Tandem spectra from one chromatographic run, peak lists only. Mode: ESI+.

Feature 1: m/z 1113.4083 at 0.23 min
strong (>30%): 204.0876 168.0659 138.0550 528.1924 366.1379
medium (5-30%): 186.0748 163.0607 367.1404 529.1941 205.0930 126.0554 300.1183 546.1959 169.0702 274.0958 145.0476 133.0605 139.0575

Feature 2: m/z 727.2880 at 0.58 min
strong (>30%): 217.1186 274.0918 506.2432 204.0868
medium (5-30%): 186.0765 292.1027 167.0346 138.0538 196.0601 197.0440 215.0556 179.0349 214.0704 126.0548 121.0286 256.0836 238.0714 300.1567

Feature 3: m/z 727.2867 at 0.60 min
strong (>30%): 217.1182 274.0918 197.0451 506.2445 292.1020
medium (5-30%): 204.0869 167.0344 318.1657 275.0952 300.1550 256.0810 196.0608 126.0550 121.0287 218.1216 179.0341 215.0562 507.2473

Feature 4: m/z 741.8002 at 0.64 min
strong (>30%): 274.0925 535.2691 197.0456 292.1012 167.0316
medium (5-30%): 186.0769 138.0543 517.2639 126.0545 204.0878 228.1339 232.0839 200.1382 121.0285 256.0787 245.1139 366.1383 171.0770

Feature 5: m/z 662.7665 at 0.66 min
strong (>30%): 274.0914 204.0862 197.0455 292.1025
medium (5-30%): 186.0762 167.0334 189.1230 270.1451 121.0274 275.0945 377.2031 256.0808 215.0545 126.0549 214.0704 144.0655 138.0546 196.0601

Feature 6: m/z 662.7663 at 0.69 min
strong (>30%): 274.0914 186.0761 167.0328 204.0859 189.1223 292.0999 197.0437 126.0546 138.0543
medium (5-30%): 121.0273 179.0336 377.1993 215.0551 270.1453 214.0688 144.0667 172.0625 256.0828

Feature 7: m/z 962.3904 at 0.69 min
strong (>30%): 204.0869 274.0922 366.1389 186.0762 292.1024 495.1839
medium (5-30%): 306.1657 126.0531 657.2322 275.0938 189.0863 168.0657 138.0539 205.0918 800.3417 293.1053 658.2369 509.2429

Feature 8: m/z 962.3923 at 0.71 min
strong (>30%): 204.0865 274.0919 292.1028 186.0757 366.1396 495.1793 657.2342
medium (5-30%): 306.1659 126.0541 189.0871 168.0658 658.2341 138.0538 509.2414 275.0950 288.1561 962.3930 367.1426

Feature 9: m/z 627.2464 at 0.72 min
strong (>30%): 274.0910 204.0863 292.1017 167.0341 197.0446 186.0755 179.0352 126.0553
medium (5-30%): 121.0289 624.0333 138.0545 306.1662 275.0975 144.0656 189.0869 166.0499 232.0818 495.1811

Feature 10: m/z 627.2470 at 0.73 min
strong (>30%): 274.0909 204.0876 121.0276 292.1010 186.0755 167.0336 197.0462
medium (5-30%): 256.0808 126.0548 189.0871 624.0356 138.0544 196.0604 306.1663 168.0654 179.0360 275.0943 150.0552

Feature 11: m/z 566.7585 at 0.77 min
strong (>30%): 476.2803 274.0903 259.1403 477.2871 121.0266
medium (5-30%): 197.0450 196.0592 173.1280 126.0534 172.0629 204.0849 179.0361 214.0701 108.0467 138.0537 232.0825 175.1186 144.0650

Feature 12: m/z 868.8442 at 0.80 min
strong (>30%): 274.0927 789.3574 292.1005 573.2553
medium (5-30%): 555.2382 217.1180 275.0948 622.0275 167.0329 186.0765 197.0430 204.0869 172.0661 790.3578 366.1394 603.3013 232.0823 495.1842

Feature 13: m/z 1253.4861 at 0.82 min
strong (>30%): 204.0858 274.0922 292.1029 306.1649 495.1813 509.2442
medium (5-30%): 366.1391 186.0751 800.3357 168.0643 189.0865 657.2324 138.0543 1253.4961 948.3172 126.0551 205.0900 496.1855

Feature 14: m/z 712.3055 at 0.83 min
strong (>30%): 274.0918 679.3612 167.0324
medium (5-30%): 476.2810 197.0460 292.1018 121.0273 680.3638 214.0716 204.0862 179.0342 196.0606 256.0806 138.0552 477.2779 215.0549 259.1401 275.0939

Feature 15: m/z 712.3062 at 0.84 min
strong (>30%): 274.0909 679.3607 476.2828 167.0337 197.0448
medium (5-30%): 680.3618 292.1027 256.0822 179.0336 259.1399 121.0282 186.0764 204.0874 215.0565 175.1199 138.0564 275.0960 477.2885

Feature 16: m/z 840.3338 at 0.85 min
strong (>30%): 274.0914 732.3384
medium (5-30%): 733.3435 217.1180 292.1034 167.0343 275.0959 498.2176 204.0860 197.0442 121.0295 215.0543 480.2068 256.0815 186.0783 516.2286 366.1398 214.0687

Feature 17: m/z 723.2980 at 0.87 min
strong (>30%): 274.0920 204.0870 217.1178 197.0432 555.2383 573.2524 126.0548 186.0779
medium (5-30%): 199.1067 171.1136 292.1004 167.0340 603.2970 138.0549 256.0820 196.0610 179.0367 232.0823

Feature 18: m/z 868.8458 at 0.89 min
strong (>30%): 274.0923
medium (5-30%): 292.1039 555.2421 789.3585 573.2491 197.0441 204.0869 167.0333 217.1188 275.0952 121.0286 603.3001 196.0587 215.0563 790.3621 186.0751 574.2534 126.0544

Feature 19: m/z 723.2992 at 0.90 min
strong (>30%): 274.0927 217.1191 186.0768 126.0526 573.2511 204.0855 292.1027 555.2374
medium (5-30%): 197.0484 144.0660 214.0715 603.2893 138.0562 268.1223 168.0669 275.0994 351.1651 178.0478

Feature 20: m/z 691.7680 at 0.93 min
strong (>30%): 274.0905 204.0869 292.1028
medium (5-30%): 167.0336 197.0453 219.1352 435.2053 186.0776 126.0565 138.0536 179.0340 217.1175 215.0551 201.1234 121.0289 300.1201 256.0811 187.0785

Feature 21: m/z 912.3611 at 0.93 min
strong (>30%): 274.0914 660.2825
medium (5-30%): 204.0860 292.1015 167.0341 876.3918 275.0944 603.2972 642.2745 217.1198 138.0534 179.0328 197.0444 121.0281 877.3911 661.2916 643.2764 495.1823

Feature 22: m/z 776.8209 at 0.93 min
strong (>30%): 274.0912 292.1023
medium (5-30%): 399.1883 204.0884 605.3100 498.2602 167.0333 197.0447 256.0786 201.1243 138.0555 186.0760 179.0379 417.1940 214.0701 172.0621 275.0940 229.1199

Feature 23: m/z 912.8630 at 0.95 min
strong (>30%): 274.0911
medium (5-30%): 660.2826 292.1026 876.3918 204.0875 167.0327 197.0442 275.0956 603.2928 642.2726 179.0327 186.0742 215.0549 217.1198 126.0559 256.0813 387.1866 877.3945

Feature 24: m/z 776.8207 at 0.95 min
strong (>30%): 274.0927 167.0333 605.3121 516.2642 292.1012 204.0876
medium (5-30%): 399.1843 517.2726 197.0442 121.0274 215.0560 126.0551 498.2597 138.0582 186.0747 275.0959 172.0621 232.0810

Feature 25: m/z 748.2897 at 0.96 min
strong (>30%): 274.0928 179.0338 167.0315 197.0443 292.1017
medium (5-30%): 204.0849 506.2412 196.0656 316.1038 318.1297 389.2011 138.0544 300.1194 417.1983 186.0743 282.1047 272.1636 121.0292

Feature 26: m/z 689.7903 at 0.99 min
strong (>30%): 274.0910 204.0864
medium (5-30%): 197.0451 167.0342 292.1032 435.2066 186.0770 179.0341 219.1345 217.1182 256.0803 121.0281 214.0694 495.1820 275.0955 126.0543 172.0600 300.1193

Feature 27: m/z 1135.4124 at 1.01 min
strong (>30%): 274.0931 204.0874 366.1374 292.1034 168.0656 138.0541
medium (5-30%): 186.0753 367.1439 657.2338 275.0967 293.1037 126.0544 215.0578 528.1930 205.0892 167.0338 857.3115 197.0412

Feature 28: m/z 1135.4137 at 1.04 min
strong (>30%): 274.0919 204.0874 366.1387 292.1026 168.0659 138.0548
medium (5-30%): 657.2324 186.0746 167.0347 367.1364 197.0432 126.0555 275.0960 605.3126 178.0493 658.2372 368.1410 163.0588

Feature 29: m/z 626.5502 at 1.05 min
strong (>30%): 623.0306 624.0334
medium (5-30%): 541.0076 560.0204 167.0333 542.0121 477.9896 625.0341 559.0217 121.0292 125.9939 478.9766 479.9951 138.0508 186.0789 455.9943 204.0936 540.0046

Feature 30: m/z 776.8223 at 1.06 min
strong (>30%): 274.0915
medium (5-30%): 167.0342 605.3126 292.1028 399.1867 516.2659 197.0439 204.0870 121.0284 498.2568 229.1179 275.0960 179.0328 126.0552 256.0815 214.0710 186.0760 606.3112

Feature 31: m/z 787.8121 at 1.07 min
strong (>30%): 274.0919
medium (5-30%): 292.1028 605.3082 167.0337 186.0782 399.1920 275.0992 197.0434 215.0614 204.0873 516.2626 121.0291 168.0659 138.0567 196.0608 179.0372 229.1200 232.0832

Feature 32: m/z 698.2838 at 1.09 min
strong (>30%): 274.0912 126.0557 234.1044 448.2365 204.0861 256.0794 167.0340 217.0818
medium (5-30%): 216.0982 187.1436 275.0901 449.2437 186.0743 292.1010 215.1368 197.0414 121.0289 232.0813

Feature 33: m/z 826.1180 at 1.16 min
strong (>30%): 622.0267 188.0699
medium (5-30%): 623.0300 189.0740 205.0999 204.0914 540.0114 186.0803
weak (<5%): 197.0449 204.0605 208.1190 206.0997 256.0739 434.2130 624.0297 314.0717 256.8872 451.2055

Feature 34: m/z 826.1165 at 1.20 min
strong (>30%): 622.0294 188.0699
medium (5-30%): 205.0968 623.0270 138.0557 189.0751 558.0355 204.0872 274.0917 197.0349 373.0642 392.0428 351.1674
weak (<5%): 399.2119 496.1602 497.1188 171.1138 621.8619

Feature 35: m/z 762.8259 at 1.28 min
strong (>30%): 274.0921
medium (5-30%): 167.0344 184.0592 121.0305 292.1087 270.1422 460.2405 215.0583 179.0347 186.0766 205.0820 204.0853 275.0977 424.2181 677.9503 256.0821 232.0784 448.1788

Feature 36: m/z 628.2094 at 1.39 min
strong (>30%): 324.1361 307.1122 106.0639 160.0412 191.0842 174.0587
medium (5-30%): 175.0867 189.0720 279.1161 151.0855 368.1296 333.0877 147.0925 126.0557 261.1059 625.0401 325.1413 274.0925

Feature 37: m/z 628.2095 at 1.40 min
strong (>30%): 324.1359 307.1115 174.0570 175.0860 106.0655 189.0715 151.0897 191.0861
medium (5-30%): 279.1148 368.1244 261.1075 325.1369 308.1136 146.0677 147.0906 160.0425 121.0278 161.0403

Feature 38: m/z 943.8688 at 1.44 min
strong (>30%): 274.0899 292.1008 167.0332
medium (5-30%): 204.0867 940.4094 737.3042 256.0801 939.4058 324.1395 203.1039 275.0926 368.1277 144.0686 450.2100 287.1406 196.0576 215.0562 215.0766

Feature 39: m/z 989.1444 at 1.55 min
strong (>30%): 324.1370 307.1113
medium (5-30%): 325.1405 368.1248 174.0592 175.0862 279.1140 308.1122 151.0860 160.0445 191.0856 138.0544 189.0699 204.0854 168.0647 369.1299 261.1060 130.0702

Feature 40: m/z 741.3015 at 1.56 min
strong (>30%): 274.0921 167.0336
medium (5-30%): 534.2753 292.1019 197.0442 204.0862 189.0863 306.1662 256.0799 229.1170 275.0957 535.2758 495.1840 121.0276 179.0337 399.1920 186.0769 184.0596

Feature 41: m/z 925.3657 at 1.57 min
strong (>30%): 324.1370 274.0911 534.2771 292.1026 204.0873 307.1085
medium (5-30%): 368.1288 366.1365 197.0464 325.1363 189.0665 174.0566 168.0647 175.0853 126.0545 495.1770 186.0745 369.1298

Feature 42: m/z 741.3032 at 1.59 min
strong (>30%): 274.0922 534.2753
medium (5-30%): 292.1027 167.0335 197.0445 189.0876 306.1655 204.0868 229.1192 256.0813 121.0280 275.0958 126.0551 399.1878 186.0761 535.2775 179.0336 215.0544

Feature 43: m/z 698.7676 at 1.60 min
strong (>30%): 274.0926 167.0345 197.0428 292.1015 204.0858
medium (5-30%): 275.0941 168.0668 449.2109 186.0764 126.0547 256.0792 247.1115 203.1053 215.0560 121.0271 446.2597 179.0334 196.0582

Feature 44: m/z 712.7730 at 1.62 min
strong (>30%): 274.0909 316.1018 179.0343 435.2063 204.0862 197.0447 219.1336 186.0760
medium (5-30%): 201.1239 182.0432 334.1117 256.0819 167.0340 275.0958 121.0272 292.1029 138.0545 300.1186

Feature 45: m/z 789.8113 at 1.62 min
strong (>30%): 274.0913 344.1819
medium (5-30%): 631.2922 167.0351 292.1006 197.0469 204.0868 186.0752 227.1033 138.0545 345.1853 179.0333 431.2126 256.0803 121.0281 215.0549 275.0948 232.0842

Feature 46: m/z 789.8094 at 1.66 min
strong (>30%): 274.0923 292.0992 126.0572 138.0528
medium (5-30%): 204.0855 358.1163 275.0927 167.0346 121.0257 186.0748 168.0661 197.0447 217.1186 196.0610 628.3727 627.3615 201.1232 256.0786

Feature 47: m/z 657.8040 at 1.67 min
strong (>30%): 215.1395 274.0914 444.2444 121.0279 126.0541 204.0874 197.0450 426.2318 179.0341 167.0325 230.1160
medium (5-30%): 325.1861 316.1865 185.0910 343.1984 138.0547 186.0788 101.0695

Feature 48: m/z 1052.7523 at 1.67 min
strong (>30%): 274.0921 204.0866 292.1021
medium (5-30%): 167.0338 186.0760 275.0955 197.0454 366.1402 495.1784 126.0551 256.0804 215.0576 138.0550 232.0814 168.0634 293.1064 196.0589 179.0339

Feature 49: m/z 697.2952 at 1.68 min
strong (>30%): 274.0918 292.1028
medium (5-30%): 197.0450 204.0872 167.0338 316.1318 247.1113 449.2070 186.0758 256.0813 179.0342 215.0549 275.0943 196.0602 446.2584 334.1426 121.0277 185.0923

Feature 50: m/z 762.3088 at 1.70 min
strong (>30%): 274.0923 316.1022 179.0341 204.0876 229.1176
medium (5-30%): 534.2757 292.1017 256.0809 275.0980 189.0899 219.1366 138.0544 399.1858 121.0264 126.0558 168.0665 196.0600 150.0528

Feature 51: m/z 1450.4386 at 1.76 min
strong (>30%): 204.0871 1307.3395 100.1116 1450.4354 1305.3418 1306.3508 1144.2921 1448.4285 1145.2855 1308.3477 366.1366 1117.2803 1143.2930 1146.2887 186.0764
medium (5-30%): 1309.3416 1331.3677 274.0917

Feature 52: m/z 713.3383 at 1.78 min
strong (>30%): 274.0919 204.0862 656.3602 167.0331 126.0551
medium (5-30%): 186.0755 211.1445 559.3122 657.3635 308.1966 197.0441 144.0639 183.1504 138.0553 292.1019 121.0280 230.1137 256.0801

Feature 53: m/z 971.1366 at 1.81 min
strong (>30%): 622.0284 350.1168
medium (5-30%): 106.0647 192.0480 160.0430 174.0554 623.0314 351.1186
weak (<5%): 333.0905 211.0719 193.0510 305.0963 164.0530 624.0309 191.0811 352.1148

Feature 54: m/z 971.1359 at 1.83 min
strong (>30%): 622.0280 350.1162
medium (5-30%): 106.0647 192.0473 160.0426 174.0554 623.0309 351.1180
weak (<5%): 193.0533 274.0915 191.0818 211.0707 204.0873 164.0522 333.0909 305.0931 175.0573 114.0009

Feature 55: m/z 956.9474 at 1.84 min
strong (>30%): 274.0921
medium (5-30%): 292.1023 204.0864 167.0334 186.0762 197.0440 275.0944 751.4341 215.1399 256.0810 215.0548
weak (<5%): 179.0344 293.1063 752.4369 214.0713 126.0547 232.0808 121.0273

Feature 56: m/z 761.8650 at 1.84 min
strong (>30%): 274.0918 204.0864 126.0551 167.0331 186.0761
medium (5-30%): 292.1010 751.4278 275.0927 229.1545 753.4150 215.0521 179.0334 138.0543 144.0657 256.0810 197.0447 308.1957 168.0646

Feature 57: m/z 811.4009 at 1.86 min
strong (>30%): 274.0921 204.0871 186.0763
medium (5-30%): 126.0548 751.4332 292.1022 215.1393 167.0340 138.0552 197.0453 144.0656 275.0957 752.4363 308.1959 214.0707 211.1434 179.0332 168.0654

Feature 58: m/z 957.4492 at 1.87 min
strong (>30%): 274.0923 292.1017
medium (5-30%): 204.0866 167.0341 186.0770 275.0949 751.4324 197.0453 256.0816 126.0537 215.1382 215.0551 179.0335 366.1374 214.0712 293.1045
weak (<5%): 495.1845 121.0285

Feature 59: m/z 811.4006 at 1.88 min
strong (>30%): 274.0919 204.0867 186.0762 126.0546
medium (5-30%): 751.4336 292.1021 215.1395 197.0443 167.0334 138.0554 211.1448 144.0654 256.0813 121.0279 179.0344 168.0657 275.0951 366.1385

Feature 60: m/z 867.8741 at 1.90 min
strong (>30%): 274.0917 204.0873 545.2891
medium (5-30%): 275.0949 256.0843 167.0354 197.0421 292.1021 186.0764 294.1839 138.0547 787.4168 179.0365 205.0948 168.0669 546.2957 126.0547 196.0640

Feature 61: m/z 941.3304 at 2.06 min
strong (>30%): 160.0428 350.1162
medium (5-30%): 462.2655 191.0814 480.2753 478.2626 351.1181 460.2504 463.2693 161.0439
weak (<5%): 114.0374 643.3588 337.2509 498.2877 514.2808 481.2772 496.2716 642.8690

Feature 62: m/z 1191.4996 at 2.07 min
strong (>30%): 462.2665 480.2771 498.2872
medium (5-30%): 463.2693 481.2808 499.2900 516.2965 1031.5861 1013.5765 337.2521 1111.5437 1014.5780 1032.5890 464.2675 478.2606 482.2776
weak (<5%): 1112.5437 517.3002

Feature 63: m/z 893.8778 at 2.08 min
strong (>30%): 462.2662 480.2760
medium (5-30%): 463.2692 498.2864 337.2526 464.2686 481.2782 499.2900 338.2545
weak (<5%): 516.2971 208.0642 482.2777 319.2414 126.0219 500.2892 227.1421

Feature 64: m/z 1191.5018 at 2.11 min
strong (>30%): 462.2664 480.2763 498.2874
medium (5-30%): 463.2689 481.2797 499.2885 516.2992 337.2506 1031.5867 1111.5428 1013.5760 464.2672 482.2805 1032.5863 1014.5737 1112.5453 500.2897
weak (<5%): 338.2543

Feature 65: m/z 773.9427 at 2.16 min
strong (>30%): 480.2765 126.0218 462.2660 481.2792
medium (5-30%): 337.2516 355.2623 463.2687 498.2862 482.2789 338.2547 319.2415 356.2669 208.0630
weak (<5%): 464.2666 450.2633 499.2905 161.1324 159.1166

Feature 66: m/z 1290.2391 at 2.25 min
strong (>30%): 462.2667 498.2873 480.2765 1031.5865
medium (5-30%): 516.2977 463.2688 1032.5870 481.2802 499.2889 1033.5909 517.3032 337.2516 464.2650 500.2879 482.2762 1034.5981 518.3018
weak (<5%): 338.2575

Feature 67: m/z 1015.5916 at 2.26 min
strong (>30%): 462.2664 480.2744 463.2679
medium (5-30%): 498.2857 481.2773 337.2515 499.2898 516.2969 464.2705 482.2809 338.2556 126.0225
weak (<5%): 319.2393 517.3047 500.2849 179.0656 465.2724 320.2432

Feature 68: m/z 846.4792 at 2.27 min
strong (>30%): 462.2657
medium (5-30%): 337.2509 463.2693 480.2766 464.2690 498.2853 338.2512 481.2791 331.1915 267.1745 126.0208
weak (<5%): 227.1450 319.2413 482.2785 499.2812 268.1768 516.3005 500.2899

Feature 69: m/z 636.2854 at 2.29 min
strong (>30%): 502.2955 504.3108 377.2836 378.2834 503.3004 349.2904 267.2096 520.3038 253.1936
medium (5-30%): 265.1941 395.2926 255.2095 462.2599 251.1777 505.3185 299.1367 379.2925 520.2368

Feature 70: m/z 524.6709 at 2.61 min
strong (>30%): 160.0431 106.0644 333.0890 259.0714 201.0669 114.0363
medium (5-30%): 213.0673 161.0459 173.0712 334.0942 142.0336 389.2204 174.0555 202.0721 208.1053 217.0641 411.2893 200.0393

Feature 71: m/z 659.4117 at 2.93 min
strong (>30%): 659.4118
medium (5-30%): 225.1299 171.1164 184.0844 313.1759 243.1317 601.2808 166.0947 475.1710 293.2042 251.1300 148.0043 127.0866 278.2083 289.2198 313.9905 393.3529 135.1167

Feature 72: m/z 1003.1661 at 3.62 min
strong (>30%): 496.3387 518.3210 104.1066 184.0737
medium (5-30%): 497.3420 459.2474 519.3245 991.6684 992.6711 460.2508 478.3282
weak (<5%): 520.3271 508.3376 498.3426 510.3512 185.0755 599.4406 993.6783

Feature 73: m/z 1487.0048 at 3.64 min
strong (>30%): 496.3402 991.6711
medium (5-30%): 497.3429 992.6741 184.0735 104.1072 993.6757
weak (<5%): 599.4377 498.3442 478.3294 510.3510 994.6794

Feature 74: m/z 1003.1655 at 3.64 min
strong (>30%): 496.3387 518.3208 104.1068 184.0740 459.2483 497.3420
medium (5-30%): 519.3233 991.6689 478.3293 460.2511 992.6786
weak (<5%): 510.3568 508.3373 993.6753 258.1110 105.1097 498.3438 520.3218

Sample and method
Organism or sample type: Mus musculus
Acquired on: impact
Genotype: ApoE knockout
Material: feces
Study: ApoE-Knockout Mice Hypoxia Antibiotics
Repository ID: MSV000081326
